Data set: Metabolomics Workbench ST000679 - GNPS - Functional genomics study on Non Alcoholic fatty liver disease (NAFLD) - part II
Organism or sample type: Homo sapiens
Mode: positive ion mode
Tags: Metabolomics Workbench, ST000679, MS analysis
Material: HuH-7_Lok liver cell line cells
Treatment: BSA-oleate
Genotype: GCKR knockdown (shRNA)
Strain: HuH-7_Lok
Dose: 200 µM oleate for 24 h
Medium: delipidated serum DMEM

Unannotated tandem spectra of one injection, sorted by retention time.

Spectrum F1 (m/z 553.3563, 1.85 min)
mass = [553.3525, 495.2333, 494.3040, 493.1593, 432.2914, 371.2355, 301.1517, 126.0358, 122.0709, 88.1137, 81.0476]
intensity = [9999, 102, 51, 95, 2058, 55, 89, 153, 1570, 134, 54]

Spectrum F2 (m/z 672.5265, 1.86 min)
mass = [672.5228, 655.4897, 655.3857, 655.3459, 655.2986, 612.2855, 543.2610, 394.2594, 393.3040, 336.3336, 303.3149, 302.3050, 184.0695, 173.1520]
intensity = [9999, 815, 181, 414, 543, 175, 220, 234, 210, 475, 677, 1028, 174, 355]

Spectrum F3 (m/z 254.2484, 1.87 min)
mass = [254.2463, 237.1749, 237.1503, 237.0965, 219.1707, 154.0881, 135.1185, 134.1048, 127.0827, 87.0434, 86.0703, 85.0488, 84.0831, 59.0479]
intensity = [9999, 1639, 546, 819, 263, 495, 412, 411, 750, 331, 164, 654, 244, 273]

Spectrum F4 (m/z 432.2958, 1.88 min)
mass = [432.3004, 415.2672, 415.2157, 350.2071, 281.1326, 244.1988, 228.1951, 211.1712, 175.1509, 154.1194, 135.0802, 133.0963, 119.0863, 107.0839]
intensity = [1235, 762, 9999, 416, 561, 481, 1867, 636, 475, 510, 1678, 414, 4736, 402]

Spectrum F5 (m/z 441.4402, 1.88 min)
mass = [441.4442, 423.3704, 383.3037, 381.3084, 343.2020, 340.2094, 309.1725, 245.1921, 217.1787, 175.1497, 163.1068, 135.0775, 88.1133, 59.0593]
intensity = [9999, 1855, 1123, 320, 607, 907, 576, 641, 362, 434, 419, 476, 8158, 504]

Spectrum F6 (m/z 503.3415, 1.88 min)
mass = [503.3355, 486.3611, 486.2976, 460.2517, 459.2373, 459.1600, 444.2313, 442.2603, 442.2326, 441.2307, 382.2753, 360.2021, 340.2884, 122.0710]
intensity = [9999, 637, 708, 3469, 413, 310, 271, 304, 574, 539, 2632, 549, 652, 2199]

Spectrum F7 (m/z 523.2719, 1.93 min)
mass = [523.2753, 505.3616, 505.3332, 462.9839, 185.0791, 184.0719, 104.1082, 86.0939, 59.0626]
intensity = [9999, 213, 155, 89, 363, 965, 217, 51, 1229]

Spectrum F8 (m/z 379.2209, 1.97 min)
mass = [379.2204, 362.1964, 323.2252, 320.1974, 319.1949, 296.1711, 250.0851, 232.0750, 101.1091, 100.1119]
intensity = [1203, 264, 265, 341, 9999, 325, 923, 789, 393, 230]

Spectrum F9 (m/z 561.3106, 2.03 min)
mass = [561.3098, 532.3315, 526.9119, 517.1777, 501.2264, 501.1835, 501.1363, 501.1121, 501.0763, 449.1475, 393.0919, 290.2562, 283.1620, 59.0620]
intensity = [9999, 171, 85, 63, 104, 218, 125, 223, 62, 271, 179, 95, 62, 697]

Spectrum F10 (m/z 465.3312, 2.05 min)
mass = [465.3278, 448.2317, 447.3581, 430.3186, 405.2236, 405.1895, 331.1529, 304.2245, 303.2332, 301.1463, 283.1855, 283.1730, 235.1501, 59.0630]
intensity = [9999, 2256, 692, 271, 439, 351, 476, 760, 304, 605, 577, 503, 267, 2438]

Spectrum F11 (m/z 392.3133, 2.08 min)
mass = [392.3110, 374.3173, 374.3004, 309.1649, 279.1552, 276.1922, 262.1772, 206.1495, 205.0903, 192.1289, 168.0348, 167.0344, 150.0247, 149.0230]
intensity = [9999, 156, 270, 190, 236, 426, 3916, 174, 190, 131, 131, 302, 883, 1726]

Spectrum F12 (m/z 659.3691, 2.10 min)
mass = [659.3734, 599.2438, 553.2852, 460.2739, 459.2872, 306.1755, 178.1134, 177.1174, 129.1354, 129.1007, 128.1187, 111.0901, 87.0553]
intensity = [9999, 317, 122, 695, 111, 136, 138, 103, 263, 5053, 205, 246, 1120]

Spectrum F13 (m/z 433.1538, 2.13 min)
mass = [433.1546, 416.2269, 416.2094, 377.0925, 335.1735, 326.7077, 321.0305, 279.1161, 271.2110, 244.9963, 243.1749, 223.0526, 215.1434, 147.1180]
intensity = [9999, 269, 145, 2140, 521, 117, 1110, 434, 209, 362, 131, 380, 258, 308]

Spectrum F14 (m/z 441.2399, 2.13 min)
mass = [441.2398, 424.3623, 423.3577, 367.2039, 353.3447, 242.1624, 242.1517, 241.1542, 240.1576, 240.1423, 239.1465, 133.0857, 89.0624, 88.1129]
intensity = [9999, 583, 1017, 188, 290, 98, 217, 625, 98, 130, 173, 154, 112, 182]

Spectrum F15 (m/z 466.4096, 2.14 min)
mass = [466.4116, 449.3726, 449.1482, 421.3525, 406.1875, 379.2270, 337.0322, 337.0155, 239.1501, 177.1066, 89.0628, 88.1130, 60.0638, 59.0617]
intensity = [9999, 188, 94, 545, 89, 129, 122, 81, 1066, 177, 146, 114, 103, 421]

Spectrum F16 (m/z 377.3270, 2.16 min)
mass = [377.3238, 359.2246, 321.0303, 295.1832, 261.0436, 256.9606, 217.0532, 195.1220, 177.1078, 175.0133, 165.0270, 147.0194, 133.0851, 89.0599]
intensity = [6856, 444, 3808, 503, 1230, 7693, 1854, 9999, 662, 847, 602, 1491, 1442, 1046]

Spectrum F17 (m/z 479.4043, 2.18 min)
mass = [479.4021, 419.3594, 103.1283, 102.1265, 88.1108, 59.0640]
intensity = [9999, 256, 95, 332, 290, 950]

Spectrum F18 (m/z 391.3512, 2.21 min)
mass = [391.3547, 279.1602, 167.0341, 166.9983, 149.0227, 148.9926, 113.1320, 71.0882, 59.0633]
intensity = [774, 908, 1177, 217, 9999, 394, 284, 401, 444]

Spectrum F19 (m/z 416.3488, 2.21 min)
mass = [416.3439, 399.3333, 399.1919, 356.2471, 356.2203, 313.2928, 313.2709, 297.2110, 296.1998, 295.1955, 255.2974, 120.0901, 119.0840, 59.0628]
intensity = [5373, 1239, 826, 1170, 2574, 1037, 1037, 951, 9999, 3705, 1376, 1095, 994, 1921]

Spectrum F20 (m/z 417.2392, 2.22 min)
mass = [417.2417, 400.2892, 399.3303, 381.3119, 376.2134, 357.2117, 354.3361, 351.2609, 337.3004, 335.1381, 335.1201, 297.2062, 279.2165, 59.0621]
intensity = [9999, 254, 902, 434, 462, 1338, 538, 298, 233, 349, 336, 1161, 318, 267]

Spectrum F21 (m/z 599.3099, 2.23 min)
mass = [582.2451, 581.5157, 581.4896, 558.4505, 539.1467, 531.2741, 470.2355, 343.2117, 321.2365, 307.1240, 263.1244, 219.1720, 119.0858, 111.0942]
intensity = [4612, 3241, 814, 1214, 784, 9999, 4057, 1126, 944, 852, 789, 2040, 944, 968]

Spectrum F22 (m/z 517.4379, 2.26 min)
mass = [517.4387, 499.3226, 482.3525, 458.2726, 457.2001, 457.1683, 416.1348, 405.1350, 397.2079, 396.2928, 340.2948, 295.1898, 122.0720, 59.0625]
intensity = [9999, 251, 311, 337, 231, 288, 192, 244, 269, 286, 199, 266, 208, 1813]

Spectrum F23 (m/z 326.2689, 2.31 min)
mass = [326.2649, 309.2781, 309.2275, 309.1994, 308.2560, 308.2246, 291.2656, 285.2352, 285.1677, 229.1043, 225.1154, 183.1096, 155.0330, 88.1120]
intensity = [9999, 1896, 3567, 1598, 5229, 890, 649, 5869, 7475, 1535, 856, 1401, 815, 763]

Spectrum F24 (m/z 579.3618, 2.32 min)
mass = [579.3634, 301.2121, 301.1414, 300.2919]
intensity = [1808, 1420, 9999, 207]

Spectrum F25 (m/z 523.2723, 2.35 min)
mass = [523.2753, 521.7008, 521.5979, 506.3730, 506.3556, 488.3469, 463.3242, 463.1292, 403.1660, 331.1448, 235.1463, 211.1010, 184.0641, 59.0615]
intensity = [9999, 147, 294, 145, 290, 142, 369, 184, 129, 390, 362, 156, 218, 1137]

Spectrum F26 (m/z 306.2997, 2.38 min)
mass = [306.2991, 289.2755, 289.2058, 276.2967, 271.2022, 271.1313, 219.1710, 169.0455, 107.0711, 89.0608, 88.1086, 85.0983, 71.0899, 57.0731]
intensity = [4658, 9999, 343, 447, 295, 737, 265, 233, 8949, 3200, 252, 248, 396, 365]

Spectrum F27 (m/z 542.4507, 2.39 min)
mass = [542.4536, 525.4254, 329.2065, 328.2052, 327.2036, 284.1831, 221.1415, 179.1163, 178.1149, 177.1102, 135.0895, 134.0900, 133.0857, 89.0610]
intensity = [9999, 531, 1256, 1171, 531, 85, 121, 151, 148, 219, 97, 228, 386, 215]

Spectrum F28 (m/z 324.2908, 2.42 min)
mass = [324.2907, 307.2719, 307.2561, 306.2791, 289.1668, 282.1766, 279.1588, 271.2407, 223.1082, 205.0847, 149.0222, 121.0274, 109.1080, 95.0834]
intensity = [9999, 1254, 527, 475, 375, 570, 5541, 391, 710, 2939, 4956, 467, 319, 364]

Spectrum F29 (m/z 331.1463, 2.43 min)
mass = [331.1450, 314.2877, 314.1415, 313.3342, 313.2707, 313.1451, 251.1502, 235.1486, 223.1435, 220.1243, 205.0952, 149.0207, 92.0607, 91.0546]
intensity = [9999, 995, 1883, 809, 1140, 1029, 780, 8292, 1059, 7074, 995, 1326, 903, 807]

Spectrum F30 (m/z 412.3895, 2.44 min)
mass = [412.3885, 395.2706, 394.3698, 377.2763, 376.3188, 354.3526, 352.2307, 327.2249, 311.1844, 227.1239, 59.0625]
intensity = [9999, 118, 157, 154, 2685, 112, 483, 251, 105, 403, 3156]

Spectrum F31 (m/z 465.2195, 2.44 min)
mass = [465.2220, 405.2443, 405.2168, 361.2036, 347.3034, 345.2093, 331.1490, 301.1344, 281.1072, 237.1640, 235.1471, 223.1469, 220.1229, 59.0629]
intensity = [1038, 1456, 1333, 779, 1743, 9999, 5537, 664, 937, 1463, 5375, 864, 1849, 948]

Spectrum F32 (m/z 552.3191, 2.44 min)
mass = [534.4056, 534.3665, 494.2416, 492.1978, 476.2360, 473.0457, 465.2120, 459.0179, 235.1455, 185.0757, 184.0732, 104.1087, 88.1108, 59.0629]
intensity = [6748, 1500, 6492, 1439, 4955, 1412, 3499, 5213, 2985, 3971, 9999, 2483, 9091, 3739]

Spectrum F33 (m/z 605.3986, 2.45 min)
mass = [605.3914, 547.3652, 327.2256, 323.2146, 322.2119, 321.2071, 301.1402]
intensity = [9999, 149, 5878, 374, 371, 318, 3112]

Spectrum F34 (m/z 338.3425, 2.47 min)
mass = [338.3382, 321.3112, 321.2725, 303.3046, 303.2354, 296.1861, 296.1508, 278.9596, 255.1345, 254.1871, 127.0844, 60.0829, 60.0644, 59.0613]
intensity = [9999, 1257, 1274, 506, 450, 1072, 889, 431, 1135, 309, 546, 1341, 815, 5429]

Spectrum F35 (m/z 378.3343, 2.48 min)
mass = [378.3325, 361.3002, 361.2270, 361.1660, 343.2389, 337.2950, 337.1934, 336.1877, 336.1761, 335.1742, 317.9954, 295.1678, 100.1131]
intensity = [9999, 96, 58, 58, 225, 149, 1142, 254, 90, 120, 72, 52, 288]

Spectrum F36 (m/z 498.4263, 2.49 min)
mass = [498.4231, 481.4027, 438.2822, 372.9751, 344.9467, 285.1802, 284.1792, 283.1827, 283.1679, 179.1167, 178.1153, 134.0888, 133.0845, 89.0602]
intensity = [9999, 1605, 267, 275, 165, 2524, 2141, 424, 564, 163, 183, 247, 596, 449]

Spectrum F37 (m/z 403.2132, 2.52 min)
mass = [403.2131, 385.3271, 362.2401, 343.2002, 339.2158, 321.2106]
intensity = [7377, 341, 1522, 721, 509, 9999]

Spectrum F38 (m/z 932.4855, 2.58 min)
mass = [932.4794, 654.3335, 637.3071, 581.2457]
intensity = [1121, 4853, 9999, 1006]

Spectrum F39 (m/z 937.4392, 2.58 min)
mass = [937.4420, 659.2896, 655.3337, 654.3377, 638.3074, 637.3023, 584.3860, 583.3864, 301.1412]
intensity = [9999, 9813, 390, 235, 349, 531, 218, 341, 3908]

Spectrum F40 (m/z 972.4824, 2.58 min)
mass = [972.4843, 655.3354, 654.3340, 638.3148, 637.3069, 581.2451, 525.1812]
intensity = [2474, 389, 3933, 1379, 9999, 1832, 285]

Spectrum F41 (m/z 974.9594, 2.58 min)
mass = [974.9640, 966.4426, 660.2877, 659.2893, 655.3416, 654.3345, 640.3163, 639.3134, 638.3120, 637.3068, 581.2415, 525.1816]
intensity = [6352, 271, 755, 7465, 344, 2048, 277, 551, 1460, 9999, 1498, 219]

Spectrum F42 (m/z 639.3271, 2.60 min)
mass = [622.3152, 583.2502, 582.2465, 527.1880, 526.1804, 525.1816, 471.1249, 470.1205, 395.0923, 394.0904, 393.0868, 339.0284, 338.0290, 337.0247]
intensity = [290, 9999, 2597, 2365, 1348, 215, 358, 275, 408, 479, 261, 312, 385, 347]

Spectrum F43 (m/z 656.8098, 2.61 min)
mass = [656.8093, 654.3304, 648.2983, 640.3173, 639.3129, 638.3090, 637.3058, 584.2516, 583.2485, 582.2459, 581.2422, 527.1891, 526.1819, 525.1794]
intensity = [2676, 1284, 289, 1378, 9999, 423, 6777, 302, 3608, 881, 2268, 750, 374, 619]

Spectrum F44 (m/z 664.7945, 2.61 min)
mass = [664.7974, 654.3328, 638.3159, 637.3060, 581.2402, 525.1826, 393.0843]
intensity = [1883, 2925, 405, 9999, 3486, 438, 289]

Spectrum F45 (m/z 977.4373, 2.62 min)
mass = [977.4377, 660.2904, 659.2883, 638.3093]
intensity = [9062, 719, 9999, 208]

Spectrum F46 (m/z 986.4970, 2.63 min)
mass = [683.3671, 682.3581, 677.2621, 676.2660, 675.2605, 661.2983, 660.2919, 659.2855, 655.3321, 654.3330, 639.3142, 638.3082, 637.3030, 581.2432]
intensity = [799, 9999, 1210, 1719, 1770, 552, 1886, 2353, 597, 2285, 493, 1188, 7973, 1065]

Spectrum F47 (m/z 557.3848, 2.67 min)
mass = [557.3868, 548.8983, 436.3251, 126.0377, 122.0711]
intensity = [9999, 51, 2481, 95, 1953]

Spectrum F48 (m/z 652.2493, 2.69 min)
mass = [637.2904, 635.2914, 581.2479, 579.2479, 184.0746]
intensity = [516, 9999, 552, 442, 346]

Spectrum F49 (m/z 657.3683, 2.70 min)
mass = [655.3377, 640.3157, 639.3138, 638.3060, 637.3055, 584.2534, 583.2489, 582.2460, 581.2432, 528.1903, 527.1910]
intensity = [211, 9999, 544, 1518, 1434, 2724, 925, 490, 524, 428, 316]

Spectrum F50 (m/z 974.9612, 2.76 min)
mass = [974.9604, 966.4518, 660.2935, 659.2894, 655.3366, 654.3320, 639.3086, 638.3058, 637.3074, 581.2430, 525.1835]
intensity = [6591, 428, 748, 7621, 201, 2069, 217, 1128, 9999, 1187, 247]

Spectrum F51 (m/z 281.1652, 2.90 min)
mass = [281.1655, 239.1541, 207.0908, 206.0885, 205.0865, 151.0278, 150.0258, 149.0229, 123.0356, 122.0329, 121.0279]
intensity = [3159, 400, 2130, 1208, 538, 9999, 8979, 5566, 346, 385, 475]

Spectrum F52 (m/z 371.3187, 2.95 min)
mass = [371.3240, 355.0864, 355.0718, 326.3448, 284.1909, 268.2692, 267.0094, 266.9992, 241.1750, 129.0531, 111.0407, 88.1154, 59.0618]
intensity = [9811, 1598, 5253, 1022, 954, 1854, 1848, 2311, 879, 4500, 1938, 3186, 9999]

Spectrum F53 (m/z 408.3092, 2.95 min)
mass = [408.3090, 406.2922, 362.3033, 266.1711, 250.1777, 248.1604, 222.1830, 221.1752, 220.1691, 206.1494, 192.1346, 178.1191, 164.1041, 81.0198]
intensity = [9999, 2108, 2118, 3679, 8788, 482, 569, 6186, 568, 748, 515, 622, 457, 1176]

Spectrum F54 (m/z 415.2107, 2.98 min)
mass = [415.2055, 398.3307, 397.3551, 397.3093, 387.3291, 355.0718, 332.1405, 302.1424, 295.1325, 253.1972, 135.0748, 119.0859, 88.1111, 59.0632]
intensity = [9999, 952, 543, 679, 671, 514, 497, 790, 1054, 542, 739, 6332, 810, 899]

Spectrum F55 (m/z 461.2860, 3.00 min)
mass = [461.2843, 444.3546, 426.3410, 426.3174, 416.1993, 401.2619, 379.2783, 356.9720, 327.2168, 296.9441, 120.0916, 76.0779, 74.0988, 59.0640]
intensity = [9999, 1013, 352, 207, 368, 842, 7255, 681, 1268, 207, 329, 419, 414, 508]

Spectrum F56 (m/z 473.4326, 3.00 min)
mass = [473.4314, 88.1126, 88.0780, 59.0626]
intensity = [9999, 8564, 211, 247]

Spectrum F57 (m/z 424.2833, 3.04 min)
mass = [424.2813, 422.2674, 407.3187, 323.2182, 315.2756, 315.2625, 310.1378, 282.1457, 266.1499, 265.1473, 239.1529, 237.1489, 222.1260, 96.9933]
intensity = [9999, 774, 178, 134, 63, 94, 114, 168, 1048, 120, 103, 2954, 248, 239]

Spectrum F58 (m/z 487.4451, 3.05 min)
mass = [487.4429, 405.2986, 386.3262, 228.1986, 102.1287, 102.0737, 101.1088, 101.0712, 100.1092, 59.0629]
intensity = [8481, 211, 411, 527, 9999, 264, 501, 368, 274, 314]

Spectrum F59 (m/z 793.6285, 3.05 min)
mass = [793.6235, 408.3083, 406.2968, 362.3033, 266.1728, 250.1782, 222.1842, 221.1754, 220.1639]
intensity = [6332, 9999, 873, 1141, 1102, 2807, 227, 2654, 276]

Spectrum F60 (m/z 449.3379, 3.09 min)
mass = [449.3372, 431.3406, 414.3368, 413.3048, 399.3278, 391.2477, 389.2733, 386.3469, 367.2866, 367.2623, 366.2092, 171.1443, 88.1124, 59.0627]
intensity = [9999, 298, 202, 101, 132, 87, 98, 412, 581, 111, 169, 97, 114, 4072]

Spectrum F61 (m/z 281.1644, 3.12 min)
mass = [281.1621, 239.1391, 207.0908, 206.0883, 205.0819, 151.0276, 150.0256, 149.0227, 123.0349, 121.0297]
intensity = [3481, 237, 1720, 918, 407, 9999, 7494, 5590, 358, 399]

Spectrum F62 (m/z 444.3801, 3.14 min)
mass = [444.3811, 427.3759, 409.3018, 384.2487, 324.2265, 310.2154, 309.2142, 301.1426, 185.1166, 123.1126, 59.0626]
intensity = [9999, 330, 98, 287, 358, 1529, 465, 105, 231, 101, 4089]

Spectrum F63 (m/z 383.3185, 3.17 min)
mass = [365.3080, 341.2334, 324.2264, 323.2256, 309.2106, 301.1401, 291.2668, 273.2593]
intensity = [755, 247, 322, 9999, 258, 4969, 974, 476]

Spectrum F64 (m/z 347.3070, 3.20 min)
mass = [330.9986, 330.0160, 329.2934, 327.2908, 264.1293, 264.0823, 255.2568, 254.2554, 253.2751, 223.0559, 174.1233, 81.0663, 69.0470, 57.0715]
intensity = [1030, 2912, 9999, 1023, 1226, 920, 3012, 902, 1802, 1127, 746, 679, 1019, 1424]

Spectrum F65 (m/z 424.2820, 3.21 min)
mass = [424.2837, 407.3124, 383.2899, 383.2533, 364.2530, 323.2264, 315.2729, 310.1369, 266.1535, 265.1812, 237.1498, 222.1284]
intensity = [7455, 258, 211, 1090, 398, 9999, 296, 209, 757, 236, 3015, 215]

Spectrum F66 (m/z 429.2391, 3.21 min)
mass = [429.2447, 412.3389, 388.2552, 388.2144, 369.2539, 345.2318, 340.3113, 339.3148, 328.2145, 309.2413, 267.1180, 177.0367, 165.0960, 59.0630]
intensity = [9999, 337, 436, 1012, 425, 411, 1021, 509, 401, 827, 271, 294, 284, 319]

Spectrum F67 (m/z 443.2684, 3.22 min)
mass = [443.2695, 383.2515, 323.2267, 309.2095]
intensity = [4279, 2614, 9999, 3950]

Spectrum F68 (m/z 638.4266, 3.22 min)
mass = [638.4325, 629.7285, 621.3683, 621.3150, 603.5371, 603.5051, 602.3164, 582.2508, 581.2667, 536.2794, 526.1855, 525.1763, 339.2944, 59.0623]
intensity = [9999, 119, 197, 749, 117, 155, 155, 1377, 343, 220, 384, 381, 262, 1356]

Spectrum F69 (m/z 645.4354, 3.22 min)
mass = [628.4628, 585.3858, 459.2575, 367.2839, 301.1406, 177.0933]
intensity = [244, 353, 208, 1182, 9999, 495]

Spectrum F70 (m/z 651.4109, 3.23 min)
mass = [633.5435, 591.5179, 591.2914, 510.3862, 505.3523, 399.3250, 399.2948, 367.2821, 345.2213, 307.2612, 307.2446, 280.1633, 266.1719, 266.1650]
intensity = [2026, 1468, 1468, 1818, 1809, 4224, 8473, 9999, 1870, 1058, 1234, 1348, 1970, 985]

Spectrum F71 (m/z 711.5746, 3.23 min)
mass = [711.5722, 651.5411, 367.2833, 329.2430]
intensity = [2147, 745, 9999, 214]

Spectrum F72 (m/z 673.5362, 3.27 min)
mass = [673.5293, 656.4646, 613.5006, 389.2635, 367.2852, 329.2424]
intensity = [9999, 280, 4311, 1172, 1863, 9252]

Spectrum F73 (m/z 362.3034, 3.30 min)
mass = [362.3069, 345.3015, 345.2588, 345.1867, 344.3029, 327.2892, 327.2475, 277.2116, 271.2600, 253.2511, 123.1157, 95.0848, 81.0702, 57.0714]
intensity = [9999, 5898, 771, 289, 632, 9628, 301, 296, 634, 2571, 288, 351, 352, 516]

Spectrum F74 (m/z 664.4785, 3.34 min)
mass = [664.4689, 608.3723, 549.5062, 549.4665, 386.3422, 279.1586, 279.0993, 244.1933, 228.1923, 205.0856, 191.1433, 184.0766, 175.1491, 149.0211]
intensity = [9999, 923, 1121, 1413, 1145, 9276, 626, 3088, 817, 5346, 719, 565, 550, 7211]

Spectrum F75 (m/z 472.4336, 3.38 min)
mass = [472.4377, 455.3463, 437.3503, 437.2539, 431.2532, 414.2654, 413.2593, 412.3120, 337.1778, 335.1719, 200.0452, 182.9327, 102.1278, 59.0662]
intensity = [2456, 1257, 1584, 821, 4283, 2485, 2795, 798, 9999, 1528, 695, 1063, 5162, 1057]

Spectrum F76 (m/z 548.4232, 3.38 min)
mass = [548.4261, 539.9265, 539.9039, 531.2916, 531.2698, 507.2304, 397.2036, 263.1272, 231.1899, 173.1528, 169.0912, 133.0651, 119.0865, 59.0492]
intensity = [9999, 1806, 1550, 2368, 4753, 876, 945, 798, 608, 976, 455, 518, 1903, 460]

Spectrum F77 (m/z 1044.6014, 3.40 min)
mass = [1044.6042, 659.2995, 659.2795, 654.3319, 637.3110, 581.2448, 408.2948, 391.2888, 136.0428]
intensity = [9999, 160, 229, 3769, 6757, 160, 5673, 329, 225]

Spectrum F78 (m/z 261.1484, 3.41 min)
mass = [244.1920, 219.0987, 184.1348, 160.0384, 159.0232, 158.9995, 141.0088, 140.0020, 121.1004, 99.9797, 98.9756, 59.0509]
intensity = [3408, 2421, 1480, 1330, 2750, 2750, 3238, 3872, 2400, 6816, 9999, 838]

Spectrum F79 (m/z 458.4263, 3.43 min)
mass = [458.4282, 441.3793, 441.3309, 441.3121, 423.3612, 423.3007, 398.3009, 370.2052, 367.2335, 315.1887, 217.1923, 207.1397, 88.1119, 59.0622]
intensity = [9999, 241, 712, 1274, 2176, 630, 687, 221, 293, 543, 226, 220, 5722, 1907]

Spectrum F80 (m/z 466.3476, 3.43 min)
mass = [466.3477, 449.3755, 425.3240, 425.1881, 408.3000, 406.2284, 383.2158, 365.2311, 365.2139, 349.2348, 324.2344, 224.0759, 74.0978, 59.0611]
intensity = [9999, 798, 2218, 582, 3869, 3034, 737, 270, 1798, 352, 823, 423, 648, 2417]

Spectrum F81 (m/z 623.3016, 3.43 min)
mass = [623.3041, 579.3529, 565.5061, 563.3148, 563.2762, 563.1942, 392.2957, 336.3295, 233.0774, 230.1882, 230.1725, 212.1656, 59.0614]
intensity = [9999, 333, 658, 328, 82, 739, 274, 1111, 106, 420, 465, 687, 1029]

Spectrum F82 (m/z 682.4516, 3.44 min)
mass = [665.4464, 665.3577, 665.3310, 637.3547, 637.3328, 637.3140, 622.2379, 581.2365, 531.2725, 411.2007, 237.1625, 133.0840, 119.0844, 59.0647]
intensity = [1522, 9999, 5000, 3227, 7236, 6279, 3435, 1897, 3401, 1538, 1817, 1475, 1825, 2493]

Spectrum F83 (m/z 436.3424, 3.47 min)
mass = [436.3431, 419.3824, 419.3674, 401.3406, 401.3067, 391.2849, 377.1193, 279.1618, 167.0338, 149.0226, 113.1345, 71.0885]
intensity = [9999, 169, 610, 535, 166, 6752, 257, 900, 770, 4897, 275, 232]

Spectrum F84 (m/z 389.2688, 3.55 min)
mass = [389.2696, 372.3194, 279.1552, 277.1425, 260.1933, 167.0335, 149.0223, 147.0654, 130.0584, 129.0539, 113.1313, 111.1172, 111.0451, 69.0709]
intensity = [3964, 2768, 523, 485, 391, 1262, 9999, 431, 411, 828, 262, 610, 282, 608]

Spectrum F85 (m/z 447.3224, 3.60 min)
mass = [430.3069, 430.2673, 429.0897, 411.2491, 406.3375, 406.3086, 387.2556, 387.0265, 384.3544, 365.1389, 341.0150, 184.0758, 149.0228, 59.0619]
intensity = [1408, 938, 1406, 994, 760, 1064, 1929, 890, 739, 1045, 836, 1074, 1933, 9999]

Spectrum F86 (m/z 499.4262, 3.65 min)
mass = [499.4277, 464.3704, 439.2468, 439.0280, 413.2657, 413.2566, 398.2616, 381.2956, 373.9926, 337.2422, 324.2226, 295.1913, 109.0771, 59.0633]
intensity = [9999, 193, 731, 814, 729, 203, 239, 253, 463, 165, 269, 206, 333, 2132]

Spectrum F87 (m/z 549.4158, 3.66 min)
mass = [549.4174, 547.3353, 540.9005, 532.2831, 520.3273, 489.2542, 414.7619, 406.2455, 377.1317, 317.1096, 221.1357, 177.1115, 133.0853, 89.0602]
intensity = [9999, 232, 2907, 613, 203, 2160, 329, 439, 394, 687, 255, 452, 776, 380]

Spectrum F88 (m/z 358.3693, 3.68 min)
mass = [358.3697, 341.2150, 341.0960, 340.3572, 310.3446, 299.3300, 298.3188, 298.3044, 265.0676, 256.9639, 215.0251, 153.0663, 152.0598, 88.1100]
intensity = [9999, 174, 4470, 3454, 497, 163, 206, 204, 276, 941, 165, 186, 301, 206]

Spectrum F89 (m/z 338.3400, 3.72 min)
mass = [338.3431, 321.3276, 303.3103, 280.1742, 280.0896, 279.1529, 279.0877, 256.2616, 255.1491, 255.1313, 149.0268, 60.0825, 60.0669, 59.0633]
intensity = [9999, 556, 585, 389, 778, 345, 993, 1660, 371, 495, 838, 959, 1116, 6592]

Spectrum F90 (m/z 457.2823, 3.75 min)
mass = [440.2745, 439.3109, 416.2715, 401.2229, 397.3276, 397.2875, 345.1536, 337.2452, 323.2253, 296.1920, 289.1077, 289.0905, 285.1667, 173.0435]
intensity = [583, 1048, 2266, 8546, 664, 9999, 1840, 2158, 4377, 637, 803, 661, 657, 1011]

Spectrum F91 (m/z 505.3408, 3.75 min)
mass = [503.7750, 503.3125, 496.8762, 488.3679, 370.7299, 362.2203, 341.3485, 265.1693, 177.1115, 155.1009, 133.0850, 124.0806, 89.0594, 59.0623]
intensity = [636, 1218, 9999, 1069, 614, 1023, 720, 500, 1492, 426, 1368, 585, 1036, 572]
